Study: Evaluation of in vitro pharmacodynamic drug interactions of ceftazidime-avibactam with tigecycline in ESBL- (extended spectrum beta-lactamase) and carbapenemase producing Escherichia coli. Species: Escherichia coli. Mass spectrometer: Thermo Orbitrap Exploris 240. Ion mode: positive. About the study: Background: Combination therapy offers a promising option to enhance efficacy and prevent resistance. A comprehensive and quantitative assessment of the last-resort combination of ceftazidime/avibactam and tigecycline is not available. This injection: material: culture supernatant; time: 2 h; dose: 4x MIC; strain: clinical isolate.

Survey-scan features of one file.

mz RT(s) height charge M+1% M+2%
491.2859 287 5.9e6 1 35 -
103.0541 287 5.1e6 1 11 -
131.0490 287 3.6e6 1 18 -
266.1464 287 9.4e5 - - -
335.1708 287 7.9e5 - - -
128.0704 287 7.5e5 - - -
301.0946 288 4.4e6 - - -
305.1737 288 3.0e6 - - -
263.1266 288 3.0e6 1 28 -
132.0983 288 3.0e6 - - -
263.1220 288 1.6e6 - - -
245.1282 288 1.3e6 - - -
481.2655 288 1.2e6 - - -
315.2105 288 7.5e5 - - -
263.0264 288 6.7e5 - - -
285.1207 289 3.4e6 - - -
126.1008 289 2.9e6 - - -
263.1977 289 2.1e6 - - -
634.3071 289 1.7e6 - - -
263.1558 289 1.3e6 - - -
588.2897 289 6.0e5 - - -
247.1075 290 6.3e6 - - -
268.1329 290 3.5e6 1 22 -
610.3548 290 3.0e6 1 50 -
263.1533 290 2.4e6 - - -
509.2389 290 2.0e6 - - -
263.0823 290 2.0e6 - - -
263.1593 290 1.6e6 - - -
577.3415 290 1.0e6 - - -
120.0836 290 8.8e5 - - -
224.1432 290 7.1e5 - - -
269.0893 290 6.7e5 - - -
129.1021 290 6.2e5 - - -
229.1503 291 1.6e6 - - -
263.1192 291 1.5e6 - - -
302.0979 291 8.4e5 - - -
166.0972 291 7.5e5 - - -
234.1487 292 6.9e6 - - -
72.0806 292 2.0e6 - - -
372.1762 292 1.7e6 - - -
612.3051 292 9.4e5 - - -
550.3229 293 7.4e6 1 31 -
516.3386 293 2.7e6 1 29 -
122.0962 293 2.3e6 - - -
105.0697 293 1.9e6 - - -
214.0861 293 1.8e6 - - -
158.0964 293 1.5e6 - - -
248.1108 293 1.1e6 - - -
289.1949 293 1.1e6 - - -
154.0861 293 9.5e5 - - -
186.1123 293 8.9e5 - - -
258.1817 293 8.1e5 - - -
489.2550 293 6.1e5 - - -
228.4174 294 1.4e6 - - -
352.1628 294 8.8e5 - - -
157.0970 294 8.5e5 - - -
132.0980 295 4.6e6 - - -
408.2126 295 3.3e6 - - -
326.1474 295 2.8e6 1 16 -
648.3107 295 9.7e5 - - -
581.3367 295 9.1e5 - - -
288.1916 297 6.0e6 - - -
132.1228 297 2.5e6 - - -
197.1283 297 1.9e6 - - -
598.3227 297 1.4e6 - - -
310.1735 297 1.4e6 - - -
388.1977 297 8.3e5 - - -
64.0445 297 7.2e5 - - -
636.3596 297 7.1e5 - - -
132.0991 298 7.2e6 - - -
132.0985 298 6.7e6 - - -
257.1740 298 5.1e6 1 10 -
235.1521 298 1.4e6 - - -
84.0807 298 9.2e5 - - -
293.1606 298 8.2e5 - - -
275.2076 298 7.0e5 - - -
503.2706 298 3.5e6 - - -
132.0801 298 1.6e6 - - -
626.3974 298 1.3e6 - - -
143.1178 298 1.0e6 - - -
373.2556 298 7.5e5 - - -
132.1222 299 2.8e6 - - -
291.1337 299 1.8e6 1 26 -
171.1127 299 1.3e6 - - -
132.0822 299 1.2e6 - - -
440.2136 299 9.7e5 - - -
358.1732 299 8.1e5 - - -
367.1050 299 7.5e5 - - -
563.3548 299 7.1e5 - - -
409.2160 299 7.0e5 - - -
608.3648 299 6.7e5 - - -
502.3234 299 6.4e5 - - -
408.1877 299 6.2e5 - - -
92.1101 300 3.1e6 - - -
378.2021 300 9.9e5 - - -
642.3489 300 9.6e5 - - -
371.2652 300 9.6e5 - - -
447.2022 300 7.3e5 - - -
599.3258 300 6.6e5 - - -
578.3212 300 6.3e5 - - -
111.0439 300 6.0e5 - - -
213.0770 300 6.0e5 - - -
255.1583 301 6.1e6 1 11 -
380.2178 301 4.3e6 1 15 -
195.1127 301 3.2e6 - - -
334.1758 301 2.8e6 1 23 -
580.3335 301 2.7e6 - - -
409.1846 301 2.5e6 - - -
336.1915 301 2.4e6 1 24 -
492.2126 301 2.3e6 1 34 -
87.0933 301 1.5e6 - - -
634.3633 301 1.3e6 - - -
374.1475 301 1.1e6 - - -
393.2106 301 9.9e5 - - -
557.2962 301 9.0e5 1 48 -
200.1644 302 5.7e6 - - -
133.0988 302 3.6e6 - - -
388.1301 302 1.1e6 - - -
504.2740 302 1.0e6 - - -
321.1555 302 9.0e5 - - -
63.5407 302 8.9e5 - - -
72.0807 303 3.0e6 - - -
372.2320 303 2.6e6 - - -
591.2807 303 1.8e6 1 46 -
132.1103 303 1.3e6 - - -
599.3754 303 1.3e6 - - -
132.0928 303 1.2e6 - - -
132.0613 303 8.8e5 - - -
236.1643 303 6.1e5 - - -
158.1174 304 5.0e6 - - -
633.3597 304 3.7e6 - - -
254.1697 304 2.9e6 - - -
254.1527 304 2.5e6 - - -
254.1678 304 2.5e6 - - -
254.1539 304 2.2e6 - - -
160.1079 304 1.6e6 - - -
564.3384 304 1.5e6 - - -
725.3385 304 1.2e6 - - -
383.2286 304 6.1e5 - - -
132.1059 305 5.4e6 - - -
70.0650 305 3.5e6 - - -
624.3819 305 2.5e6 1 36 -
201.1678 305 9.3e5 - - -
254.2155 305 7.8e5 - - -
664.4134 305 7.2e5 - - -
414.2345 305 6.0e5 - - -
230.1861 306 3.9e6 - - -
281.0986 306 1.1e6 - - -
371.2398 307 2.7e6 1 14 -
582.2953 307 8.4e5 1 53 -
88.1120 307 8.0e5 - - -
302.2072 308 2.2e6 - - -
390.1692 308 2.1e6 1 21 -
330.2021 308 1.2e6 - - -
397.2555 308 9.2e5 - - -
90.0548 310 5.2e6 - - -
74.0599 310 4.6e6 - - -
299.2327 310 1.3e6 - - -
458.2282 310 9.7e5 1 33 -
257.1858 310 8.0e5 - - -
428.2500 311 1.7e6 1 19 -
322.1758 311 8.2e5 - - -
440.2501 311 1.3e6 1 30 -
117.1021 311 9.9e5 - - -
259.1440 312 2.0e6 - - -
646.3915 312 1.8e6 1 40 -
277.1677 312 1.2e6 1 21 -
433.2419 312 8.7e5 - - -
588.3597 312 8.4e5 - - -
277.0850 312 7.5e5 - - -
118.0861 313 5.0e6 - - -
240.1454 313 3.3e6 1 9 -
625.3370 313 1.3e6 1 33 -
181.0970 313 9.8e5 - - -
579.2987 313 9.1e5 - - -
398.1686 313 8.6e5 - - -
595.3266 314 7.1e6 1 32 -
593.3651 314 4.4e6 1 32 7
686.4227 314 2.9e6 1 51 -
265.1116 314 1.8e6 1 18 -
635.3756 314 1.7e6 1 49 -
649.3911 314 1.4e6 1 35 -
708.4280 314 1.0e6 1 35 -
90.0548 315 4.7e6 - - -
358.1195 315 3.5e6 1 13 10
217.1369 315 3.1e6 1 11 -
69.0698 315 2.8e6 - - -
342.1456 315 2.1e6 - - -
449.2157 315 2.1e6 - - -
664.4016 315 7.9e5 - - -
525.3027 316 2.2e6 1 29 -
245.1317 316 2.1e6 1 12 -
548.3108 316 1.9e6 1 35 -
639.3197 316 9.9e5 1 48 -
481.2653 317 4.4e6 1 30 -
547.3268 317 2.0e6 1 29 -
534.2952 317 1.9e6 1 25 -
84.0807 317 1.6e6 - - -
637.3578 317 1.3e6 1 41 -
256.0968 317 1.1e6 1 20 -
